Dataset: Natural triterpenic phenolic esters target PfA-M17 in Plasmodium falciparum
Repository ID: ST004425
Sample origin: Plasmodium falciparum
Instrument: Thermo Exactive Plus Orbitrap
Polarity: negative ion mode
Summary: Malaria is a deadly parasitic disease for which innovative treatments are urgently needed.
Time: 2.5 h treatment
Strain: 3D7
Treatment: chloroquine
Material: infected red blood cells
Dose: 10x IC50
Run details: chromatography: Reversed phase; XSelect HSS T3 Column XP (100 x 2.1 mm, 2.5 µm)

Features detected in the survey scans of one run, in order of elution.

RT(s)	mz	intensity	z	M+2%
1242	357.238	2.7e6	1	-
1242	419.290	1.6e6	1	-
1242	452.384	1.3e6	1	-
1242	373.269	1.2e6	1	-
1242	656.519	5.6e5	-	-
1242	420.358	3.7e5	-	-
1242	434.289	3.7e5	-	-
1242	277.180	3.6e5	-	-
1243	390.246	1.9e6	1	-
1243	655.487	1.3e6	1	-
1243	389.250	1.0e6	-	-
1243	638.509	4.9e5	1	-
1243	360.274	4.6e5	-	-
1243	636.493	4.2e5	1	-
1243	708.550	4.0e5	-	-
1243	639.540	3.6e5	-	-
1243	370.342	3.6e5	-	-
1243	531.399	3.2e5	-	-
1243	696.586	3.1e5	-	-
1244	354.263	3.2e6	1	-
1244	346.239	2.3e6	1	-
1244	379.259	1.7e6	1	-
1244	430.363	1.4e6	1	-
1244	311.167	1.3e6	1	-
1244	439.279	1.1e6	1	-
1244	415.352	9.8e5	1	-
1244	481.363	7.2e5	-	-
1244	449.337	5.2e5	-	-
1244	569.451	5.0e5	-	-
1244	699.597	9.2e5	1	-
1244	470.358	5.0e5	-	-
1244	428.347	5.0e5	-	-
1244	406.235	4.8e5	-	-
1245	466.363	8.8e5	1	-
1245	626.509	8.3e5	1	-
1245	654.504	7.9e5	1	-
1245	536.404	3.7e5	-	-
1245	622.514	3.6e5	-	-
1245	269.222	1.1e6	-	-
1245	379.295	9.3e5	-	-
